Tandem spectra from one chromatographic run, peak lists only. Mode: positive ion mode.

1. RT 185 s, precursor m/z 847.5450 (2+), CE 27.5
M/Z;Relative intensity
131.070;11
133.086;100
177.112;35
283.177;10
283.264;50
284.268;12
307.264;99
309.279;14
327.203;9
375.202;8

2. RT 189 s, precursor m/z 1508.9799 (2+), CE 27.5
M/Z;Relative intensity
459.250;56
518.324;100
1013.658;11

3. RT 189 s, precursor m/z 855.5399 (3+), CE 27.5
M/Z;Relative intensity
177.113;15
239.150;5
283.176;6
309.280;100
310.283;15
327.202;5

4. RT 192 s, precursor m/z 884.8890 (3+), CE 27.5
M/Z;Relative intensity
239.149;5
283.176;6
309.280;100
310.283;16
327.203;5

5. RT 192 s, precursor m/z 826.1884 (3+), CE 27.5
M/Z;Relative intensity
177.113;17
239.149;6
283.175;8
287.149;4
307.264;8
309.280;100
310.283;19
327.203;4
331.176;4
375.203;5

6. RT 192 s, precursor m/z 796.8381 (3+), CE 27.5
M/Z;Relative intensity
177.113;16
199.097;4
239.150;5
283.176;4
309.279;100
310.283;17

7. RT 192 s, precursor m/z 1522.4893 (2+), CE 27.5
M/Z;Relative intensity
459.249;62
485.267;17
496.342;15
518.322;100
526.674;10
538.901;11
544.345;14
1013.662;14
1056.177;11
1080.022;12

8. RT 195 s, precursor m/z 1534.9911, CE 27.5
M/Z;Relative intensity
142.274;10
176.814;11
459.250;100
485.266;56
490.786;10
518.322;83
544.337;32
653.970;10
1196.125;11
1221.211;11

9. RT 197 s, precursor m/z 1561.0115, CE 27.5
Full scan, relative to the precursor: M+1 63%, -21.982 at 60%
M/Z;Relative intensity
146.982;4
459.250;46
485.265;100
518.324;34
536.377;4
544.340;82
544.418;5

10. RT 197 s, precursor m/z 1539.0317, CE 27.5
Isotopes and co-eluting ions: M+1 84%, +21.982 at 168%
M/Z;Relative intensity
184.074;100
258.110;5
285.870;5
435.418;5
478.328;5
496.342;48
504.349;11
508.312;5
522.358;77
910.807;6

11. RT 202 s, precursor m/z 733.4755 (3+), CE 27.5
M/Z;Relative intensity
177.113;14
309.279;100
310.283;18

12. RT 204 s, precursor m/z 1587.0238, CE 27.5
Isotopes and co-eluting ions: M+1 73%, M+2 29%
M/Z;Relative intensity
485.194;4
485.265;100
536.370;7
544.339;98

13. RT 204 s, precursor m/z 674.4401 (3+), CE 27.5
M/Z;Relative intensity
177.113;15
184.074;6
309.280;100
310.283;11

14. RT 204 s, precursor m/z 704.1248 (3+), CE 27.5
M/Z;Relative intensity
177.113;15
309.280;100
310.283;17

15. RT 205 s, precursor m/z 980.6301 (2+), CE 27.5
M/Z;Relative intensity
177.113;10
309.280;100
310.283;18

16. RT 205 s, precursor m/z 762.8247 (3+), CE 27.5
M/Z;Relative intensity
177.113;15
309.280;100
310.284;19
327.203;4

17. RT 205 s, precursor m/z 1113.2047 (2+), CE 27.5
M/Z;Relative intensity
309.279;100
415.881;16
485.267;50
540.383;15
544.340;49
778.899;16
1208.992;19
1298.167;21
1642.436;19
1983.456;21

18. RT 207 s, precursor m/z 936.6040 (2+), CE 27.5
M/Z;Relative intensity
133.086;32
177.113;10
309.280;100
310.283;19

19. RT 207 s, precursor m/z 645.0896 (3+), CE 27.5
M/Z;Relative intensity
133.086;47
175.097;4
177.113;17
283.177;6
283.264;10
309.280;100
310.282;22
626.334;4
1494.631;4

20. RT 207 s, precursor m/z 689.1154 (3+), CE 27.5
M/Z;Relative intensity
177.113;15
309.280;100
310.283;12

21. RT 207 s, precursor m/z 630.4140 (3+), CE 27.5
M/Z;Relative intensity
133.086;43
177.113;22
245.126;9
260.234;8
283.264;20
309.280;100
310.285;13
428.745;9
680.383;10
1653.359;16

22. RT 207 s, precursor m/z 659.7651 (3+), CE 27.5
M/Z;Relative intensity
177.113;15
221.139;4
283.264;5
309.280;100
310.283;17
327.203;5

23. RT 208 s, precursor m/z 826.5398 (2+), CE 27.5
M/Z;Relative intensity
131.071;6
133.086;69
137.060;5
155.071;7
177.113;20
239.149;6
283.176;5
283.264;5
309.280;100
310.283;22

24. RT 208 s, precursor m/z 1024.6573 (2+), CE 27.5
M/Z;Relative intensity
177.113;9
309.280;100
310.284;6
485.270;10
486.271;8
544.341;11
545.344;11

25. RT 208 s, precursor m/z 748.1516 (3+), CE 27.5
M/Z;Relative intensity
177.113;16
221.139;4
283.178;4
283.264;12
309.280;100
310.283;19

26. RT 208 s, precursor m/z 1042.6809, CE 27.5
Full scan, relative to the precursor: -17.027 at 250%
M/Z;Relative intensity
85.037;16
86.037;15
91.951;100
104.107;99
184.074;54
211.788;22
309.954;21
361.161;21

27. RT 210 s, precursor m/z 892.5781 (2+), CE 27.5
M/Z;Relative intensity
133.086;30
177.113;10
309.280;100
310.284;5

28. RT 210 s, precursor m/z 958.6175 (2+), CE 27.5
M/Z;Relative intensity
133.086;30
177.113;9
309.280;100
310.283;16

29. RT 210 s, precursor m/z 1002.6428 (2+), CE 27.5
M/Z;Relative intensity
177.113;8
309.280;100
310.284;4

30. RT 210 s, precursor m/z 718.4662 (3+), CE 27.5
M/Z;Relative intensity
177.113;11
309.280;100
310.283;17

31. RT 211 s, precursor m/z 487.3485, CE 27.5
M/Z;Relative intensity
62.060;22
91.948;22
91.954;39
121.151;12
146.906;9
224.795;10
346.334;100
350.667;10
450.723;13

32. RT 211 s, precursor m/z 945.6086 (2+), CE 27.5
M/Z;Relative intensity
133.086;29
283.264;100
293.252;26
296.452;26
309.279;28
528.068;30
986.393;35
1092.646;32
1135.348;29
1698.507;35

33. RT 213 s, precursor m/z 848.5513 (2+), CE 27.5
M/Z;Relative intensity
133.086;31
177.113;10
309.280;100

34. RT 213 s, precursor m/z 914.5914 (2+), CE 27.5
M/Z;Relative intensity
133.086;29
177.113;9
309.280;100
310.283;20

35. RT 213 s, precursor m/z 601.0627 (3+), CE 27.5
M/Z;Relative intensity
133.086;42
162.791;18
173.062;17
177.112;27
206.435;18
220.933;19
256.946;22
309.279;100
742.164;24
1725.339;45

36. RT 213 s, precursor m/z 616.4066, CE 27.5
M/Z;Relative intensity
61.907;5
87.045;4
89.060;22
91.952;12
133.086;13
309.281;13
557.166;100

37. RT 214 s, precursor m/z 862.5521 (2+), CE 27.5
M/Z;Relative intensity
133.086;38
177.113;10
309.280;100
310.283;23

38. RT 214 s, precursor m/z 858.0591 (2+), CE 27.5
M/Z;Relative intensity
133.086;24
177.113;8
283.264;100
284.269;14
309.281;8
465.228;4

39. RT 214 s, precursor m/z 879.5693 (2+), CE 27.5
M/Z;Relative intensity
133.086;29
177.113;6
283.264;100
294.874;6
316.787;6
621.116;8
846.977;8
1200.867;9
1299.992;9
1734.182;9

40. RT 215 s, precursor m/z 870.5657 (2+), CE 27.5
M/Z;Relative intensity
133.086;30
177.113;9
309.280;100
310.283;19

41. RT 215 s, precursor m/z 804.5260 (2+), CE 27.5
M/Z;Relative intensity
133.086;35
177.113;11
309.280;100
310.282;6

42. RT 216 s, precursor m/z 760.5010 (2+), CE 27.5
M/Z;Relative intensity
111.044;8
113.060;6
131.071;6
133.086;82
155.071;8
177.113;25
239.150;6
287.150;6
309.280;100
310.283;6

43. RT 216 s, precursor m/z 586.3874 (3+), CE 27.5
M/Z;Relative intensity
133.086;10
218.346;6
278.736;8
309.281;22
358.579;7
412.369;10
459.253;7
527.255;100
626.763;9
1492.645;9

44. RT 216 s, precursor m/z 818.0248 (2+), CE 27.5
M/Z;Relative intensity
133.086;39
177.113;11
309.280;100
310.283;5

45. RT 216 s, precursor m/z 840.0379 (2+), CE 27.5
M/Z;Relative intensity
133.086;34
177.113;10
309.279;100
310.283;7

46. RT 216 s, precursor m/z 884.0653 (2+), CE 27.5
M/Z;Relative intensity
133.086;32
177.113;10
309.280;100
309.314;5
310.285;4

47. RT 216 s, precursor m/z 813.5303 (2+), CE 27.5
M/Z;Relative intensity
133.086;25
177.113;10
184.075;4
283.264;100
309.283;9
1179.786;5
1468.662;5

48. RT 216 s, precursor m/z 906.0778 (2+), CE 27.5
M/Z;Relative intensity
133.086;27
177.112;6
309.280;100
484.519;5
1555.269;6

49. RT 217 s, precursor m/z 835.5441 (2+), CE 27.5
M/Z;Relative intensity
133.086;25
177.113;7
283.264;100
284.267;19
309.279;7
496.031;5
606.366;5
610.266;5
618.878;6
739.315;5

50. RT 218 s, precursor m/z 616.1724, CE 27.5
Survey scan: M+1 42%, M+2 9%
M/Z;Relative intensity
61.907;2
89.060;1
91.950;2
309.280;1
557.165;31
616.179;100

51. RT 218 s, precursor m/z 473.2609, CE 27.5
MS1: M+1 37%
M/Z;Relative intensity
91.950;44
118.015;9
144.835;8
146.983;41
152.040;10
188.186;10
324.360;8
327.291;32
473.265;100

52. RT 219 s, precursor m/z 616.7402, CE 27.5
M/Z;Relative intensity
61.907;5
89.060;4
557.166;100
558.169;28

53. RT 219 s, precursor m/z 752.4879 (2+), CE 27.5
M/Z;Relative intensity
111.045;6
113.060;7
131.071;7
133.086;73
137.061;5
155.071;6
177.113;18
239.150;5
309.280;100
310.283;22

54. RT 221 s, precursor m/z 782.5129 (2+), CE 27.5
M/Z;Relative intensity
133.086;29
177.113;9
309.280;100

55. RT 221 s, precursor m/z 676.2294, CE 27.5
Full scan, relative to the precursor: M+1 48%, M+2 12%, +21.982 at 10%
M/Z;Relative intensity
557.166;10
616.179;100

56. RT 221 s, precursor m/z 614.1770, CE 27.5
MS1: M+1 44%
M/Z;Relative intensity
53.906;1
89.060;2
91.949;4
91.954;2
93.993;1
173.853;2
210.171;1
379.803;2
555.171;30
614.184;100

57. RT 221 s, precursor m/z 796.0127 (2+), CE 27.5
M/Z;Relative intensity
133.086;31
177.113;9
309.280;100
310.283;5

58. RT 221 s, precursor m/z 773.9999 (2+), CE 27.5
M/Z;Relative intensity
133.086;32
177.113;10
309.280;100
310.283;6

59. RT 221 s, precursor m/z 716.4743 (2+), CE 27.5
M/Z;Relative intensity
133.086;53
137.060;6
155.071;4
177.113;17
184.074;9
243.123;5
287.150;6
309.280;100
310.283;4

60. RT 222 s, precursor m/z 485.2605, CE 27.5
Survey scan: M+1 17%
M/Z;Relative intensity
91.952;73
104.107;57
105.111;14
146.982;41
201.133;12
213.260;12
252.892;12
339.291;18
447.258;14
485.264;100

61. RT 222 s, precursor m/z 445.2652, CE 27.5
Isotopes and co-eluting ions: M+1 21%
M/Z;Relative intensity
91.951;49
167.105;23
319.000;22
445.271;100

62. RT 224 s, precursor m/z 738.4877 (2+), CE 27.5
M/Z;Relative intensity
111.044;5
133.086;41
177.113;12
184.074;6
309.280;100
310.283;4

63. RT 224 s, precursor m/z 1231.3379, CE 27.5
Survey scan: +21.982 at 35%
M/Z;Relative intensity
91.950;16
498.153;21
537.139;6
556.159;9
571.178;37
579.152;6
597.164;15
615.171;100
616.175;10
893.694;5

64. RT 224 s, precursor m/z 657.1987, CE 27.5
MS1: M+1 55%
M/Z;Relative intensity
557.166;12
616.179;100

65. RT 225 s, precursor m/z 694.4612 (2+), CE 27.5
M/Z;Relative intensity
111.044;7
131.070;6
133.086;50
177.113;13
184.074;10
287.151;7
309.279;100
310.282;6
331.174;6
833.914;6

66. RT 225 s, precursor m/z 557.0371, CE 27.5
M/Z;Relative intensity
58.034;6
85.096;5
91.949;12
91.954;11
104.107;100
105.111;7
184.074;9
321.962;7
357.071;7
476.813;7

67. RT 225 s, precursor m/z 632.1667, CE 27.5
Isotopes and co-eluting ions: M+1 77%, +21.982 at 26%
M/Z;Relative intensity
64.014;13
91.950;29
98.132;14
388.820;15
572.152;31
573.162;18
604.174;26
614.163;26
632.169;100

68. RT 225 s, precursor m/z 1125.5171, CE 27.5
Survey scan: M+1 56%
M/Z;Relative intensity
91.950;22
104.107;27
195.049;7
202.181;9
504.931;8
526.195;8
616.179;100
617.177;18
618.188;12

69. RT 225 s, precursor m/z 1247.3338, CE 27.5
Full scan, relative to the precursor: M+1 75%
M/Z;Relative intensity
91.948;27
91.954;28
223.255;9
246.282;12
603.166;13
616.181;100
631.168;55
853.024;11

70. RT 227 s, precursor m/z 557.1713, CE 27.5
M/Z;Relative intensity
80.104;10
91.951;39
101.055;12
104.107;100
105.111;21
149.971;11
302.812;14

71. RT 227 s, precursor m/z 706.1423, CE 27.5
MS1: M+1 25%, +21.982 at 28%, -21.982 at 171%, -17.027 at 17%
M/Z;Relative intensity
77.969;72
84.937;30
89.060;62
91.951;100
116.993;45
170.013;35
261.225;37
521.140;74
601.126;49
678.152;61

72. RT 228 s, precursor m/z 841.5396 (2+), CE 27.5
M/Z;Relative intensity
131.071;11
133.086;67
137.060;15
189.931;11
309.280;62
310.284;20
311.295;100
417.079;15
550.212;16
1297.972;17

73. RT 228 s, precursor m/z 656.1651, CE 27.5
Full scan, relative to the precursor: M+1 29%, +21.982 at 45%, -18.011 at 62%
M/Z;Relative intensity
89.060;40
91.950;37
96.891;15
135.859;15
434.076;17
521.142;72
594.170;38
615.185;100
640.446;18
656.170;19

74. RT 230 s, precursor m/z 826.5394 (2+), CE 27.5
M/Z;Relative intensity
131.070;4
133.086;35
177.113;14
309.280;100
311.294;15

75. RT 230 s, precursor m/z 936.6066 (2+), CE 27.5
M/Z;Relative intensity
133.086;51
309.280;100
451.807;21
487.281;22
922.399;24
1251.597;24
1305.722;24
1311.237;30
1432.656;22
1496.401;27

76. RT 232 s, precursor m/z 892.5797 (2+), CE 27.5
M/Z;Relative intensity
133.086;22
184.074;100
185.076;10
309.281;43
516.404;8
525.379;13
666.855;8
791.375;9
839.643;9
1121.083;10

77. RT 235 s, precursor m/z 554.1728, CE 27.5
M/Z;Relative intensity
104.107;100
184.075;90
199.054;47
395.005;47

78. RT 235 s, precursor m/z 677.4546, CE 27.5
M/Z;Relative intensity
91.950;6
184.074;75
185.078;10
558.171;11
616.178;8
617.182;100
658.210;4

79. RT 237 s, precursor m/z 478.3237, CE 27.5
M/Z;Relative intensity
55.928;39
86.097;84
91.949;100
91.954;49
165.968;52
231.807;51

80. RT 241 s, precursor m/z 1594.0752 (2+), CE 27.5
M/Z;Relative intensity
487.281;68
488.284;20
538.389;4
546.355;100
547.358;34
1069.720;9
1070.722;8

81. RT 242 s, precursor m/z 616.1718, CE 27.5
M/Z;Relative intensity
81.040;1
89.060;2
91.947;3
91.954;5
95.103;1
116.050;1
260.826;2
557.165;31
557.246;3
616.179;100

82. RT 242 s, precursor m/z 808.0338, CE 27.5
M/Z;Relative intensity
89.060;52
91.948;89
91.954;100
133.087;47
341.677;37
341.844;35
533.037;31
645.112;30
657.903;31
698.143;32

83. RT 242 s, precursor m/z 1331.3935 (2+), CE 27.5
M/Z;Relative intensity
487.281;79
488.284;11
546.355;100
547.358;18
1069.719;8

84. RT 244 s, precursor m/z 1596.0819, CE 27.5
M/Z;Relative intensity
146.982;7
184.073;6
487.282;100
488.284;65
489.287;33
524.372;6
546.354;80
547.357;69
548.358;38
549.363;9

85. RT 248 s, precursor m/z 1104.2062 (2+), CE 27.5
M/Z;Relative intensity
181.761;4
227.180;4
310.282;8
312.850;5
462.515;6
487.281;91
488.284;12
546.355;100
547.359;22

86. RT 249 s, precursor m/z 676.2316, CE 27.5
M/Z;Relative intensity
91.951;11
184.074;28
557.165;10
616.179;100

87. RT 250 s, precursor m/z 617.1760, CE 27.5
M/Z;Relative intensity
86.097;29
91.951;19
146.982;100
184.074;87
411.350;9
412.352;27
434.333;28
558.170;22
558.324;9
617.182;71

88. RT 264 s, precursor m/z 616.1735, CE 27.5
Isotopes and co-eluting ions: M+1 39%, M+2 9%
M/Z;Relative intensity
67.074;4
91.950;9
106.971;5
139.038;4
146.982;11
222.751;5
557.166;30
616.178;100

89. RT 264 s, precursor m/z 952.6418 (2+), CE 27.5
M/Z;Relative intensity
133.086;39
177.112;17
190.131;11
219.640;13
272.206;13
302.330;14
309.281;100
323.260;24
489.312;14
512.429;14

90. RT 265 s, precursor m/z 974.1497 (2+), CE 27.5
M/Z;Relative intensity
145.326;17
152.762;20
309.279;100
464.077;30
504.975;26
543.447;27
859.828;34
1123.598;36
1282.337;36
1729.117;39

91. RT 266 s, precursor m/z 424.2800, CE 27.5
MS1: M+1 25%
M/Z;Relative intensity
58.066;77
88.006;28
91.951;100
123.118;41
149.162;29
175.021;31

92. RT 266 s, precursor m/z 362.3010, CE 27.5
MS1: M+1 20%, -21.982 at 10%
M/Z;Relative intensity
56.062;3
72.001;4
91.952;8
156.894;5
167.816;4
169.025;4
211.145;5
265.253;5
362.304;100

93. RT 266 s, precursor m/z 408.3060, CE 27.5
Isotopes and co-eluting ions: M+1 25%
M/Z;Relative intensity
51.193;32
64.803;44
81.019;100
91.951;50
97.627;45
118.704;47
125.767;42
250.179;52

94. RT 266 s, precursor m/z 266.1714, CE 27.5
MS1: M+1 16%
M/Z;Relative intensity
64.041;3
91.949;3
185.026;3
220.168;4
259.163;4
266.173;100

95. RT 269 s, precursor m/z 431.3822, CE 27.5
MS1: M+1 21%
M/Z;Relative intensity
91.951;100
254.846;25
262.109;25
286.274;28
376.132;29
412.695;32

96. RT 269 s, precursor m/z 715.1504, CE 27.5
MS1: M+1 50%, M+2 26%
M/Z;Relative intensity
50.992;22
89.060;43
91.950;100
149.989;25
696.188;30
715.147;53

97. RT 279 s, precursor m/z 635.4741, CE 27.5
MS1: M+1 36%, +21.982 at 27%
M/Z;Relative intensity
86.097;5
91.949;6
184.074;100

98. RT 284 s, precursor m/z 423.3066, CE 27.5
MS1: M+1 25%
M/Z;Relative intensity
91.950;16
371.017;6
377.447;6
423.310;100

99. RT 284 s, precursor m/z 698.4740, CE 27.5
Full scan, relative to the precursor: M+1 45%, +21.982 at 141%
M/Z;Relative intensity
62.061;19
91.948;10
91.954;9
123.123;5
216.064;6
219.175;51
339.291;100
451.655;5

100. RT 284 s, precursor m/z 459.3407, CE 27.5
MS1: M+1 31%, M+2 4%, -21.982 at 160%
M/Z;Relative intensity
51.036;3
51.038;4
72.919;2
91.951;5
98.027;2
146.983;2
390.965;2
459.344;100

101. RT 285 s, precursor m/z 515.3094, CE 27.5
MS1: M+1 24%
M/Z;Relative intensity
69.010;15
84.972;14
90.977;16
91.953;100
142.997;20
146.982;41
166.184;17
369.338;23
372.235;20
515.309;56

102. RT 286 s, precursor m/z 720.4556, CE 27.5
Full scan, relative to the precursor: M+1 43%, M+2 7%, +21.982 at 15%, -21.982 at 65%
M/Z;Relative intensity
91.950;10
104.107;5
120.967;6
184.074;26
339.288;7
441.240;24
459.250;100
495.751;5
502.293;14
611.655;6

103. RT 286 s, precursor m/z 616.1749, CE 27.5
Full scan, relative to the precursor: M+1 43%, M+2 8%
M/Z;Relative intensity
91.952;18
104.107;35
128.017;6
377.727;7
434.933;7
444.707;6
557.171;30
557.301;7
559.768;8
616.180;100

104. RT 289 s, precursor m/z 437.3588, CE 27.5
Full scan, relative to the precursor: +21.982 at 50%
M/Z;Relative intensity
78.920;4
91.951;20
237.069;6
290.840;5
437.362;100

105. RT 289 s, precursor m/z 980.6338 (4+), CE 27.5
M/Z;Relative intensity
268.562;23
309.280;100
310.284;35
1780.302;32
2770.466;34
3257.039;32
3336.392;32

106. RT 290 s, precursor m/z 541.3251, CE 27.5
M/Z;Relative intensity
62.904;21
69.955;25
91.951;83
112.973;23
118.154;29
306.962;28
460.037;29
541.326;100

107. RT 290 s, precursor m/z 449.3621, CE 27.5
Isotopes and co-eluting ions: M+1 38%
M/Z;Relative intensity
51.939;23
72.885;26
91.948;55
91.954;100
153.056;39
166.050;29
173.209;34
187.839;31
215.990;40

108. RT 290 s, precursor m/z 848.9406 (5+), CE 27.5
M/Z;Relative intensity
290.678;16
304.417;17
309.280;100
310.283;17
334.759;15
442.235;17
644.430;22
1432.304;23
1992.789;26
3743.897;28

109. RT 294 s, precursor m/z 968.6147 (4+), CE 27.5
M/Z;Relative intensity
279.072;11
309.279;100
508.400;25
777.065;16
1357.315;17
1593.452;28

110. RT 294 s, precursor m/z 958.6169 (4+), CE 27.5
M/Z;Relative intensity
307.263;19
309.280;100
310.284;16
327.204;13
674.118;11
821.409;11
1002.142;11
1593.075;12
2347.885;13
2558.125;16

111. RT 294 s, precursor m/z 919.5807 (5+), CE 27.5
M/Z;Relative intensity
422.819;75
464.267;75
485.736;74
541.899;85
552.403;85
1450.554;100

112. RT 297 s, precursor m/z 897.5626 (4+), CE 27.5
M/Z;Relative intensity
268.665;13
283.263;17
309.279;100
310.285;29
656.165;17
800.933;18

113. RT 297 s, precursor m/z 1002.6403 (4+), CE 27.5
M/Z;Relative intensity
307.263;14
309.279;100
310.284;25
688.375;12
772.867;12
930.783;13
1069.222;14
1326.823;13
1594.052;15
2518.877;14

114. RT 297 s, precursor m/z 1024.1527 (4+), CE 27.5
M/Z;Relative intensity
309.279;100
310.282;25
376.777;16
496.640;15
737.450;15
1034.446;17
1390.047;17
1517.463;15
1592.038;17
3472.082;21

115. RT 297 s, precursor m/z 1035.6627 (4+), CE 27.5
M/Z;Relative intensity
309.279;100
423.970;21
622.265;21
2298.382;27
3573.724;39

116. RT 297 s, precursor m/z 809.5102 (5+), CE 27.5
M/Z;Relative intensity
309.279;100
362.913;16
397.299;20
397.931;20
409.521;19
501.255;22
900.534;22
1069.553;29
3353.931;35

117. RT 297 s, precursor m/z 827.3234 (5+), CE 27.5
M/Z;Relative intensity
283.262;13
309.279;100
310.282;27
516.812;14
628.571;13
682.901;14
1515.974;16
1590.401;14
1608.271;14
3690.223;17

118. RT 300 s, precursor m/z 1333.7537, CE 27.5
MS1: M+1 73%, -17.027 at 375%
M/Z;Relative intensity
126.055;29
186.077;57
204.087;100
264.269;39
508.301;23
681.252;19
710.623;22
724.040;22
793.194;19
1015.805;22

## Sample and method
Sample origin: Mus musculus
MS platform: Thermo Q Exactive Orbitrap
Medium: linoleic acid-enriched diet
Material: blood plasma
Treatment: vehicle
This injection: chromatography: Reversed phase; Thermo Acclaim C30 (150 x 2.1mm,3um)
Project: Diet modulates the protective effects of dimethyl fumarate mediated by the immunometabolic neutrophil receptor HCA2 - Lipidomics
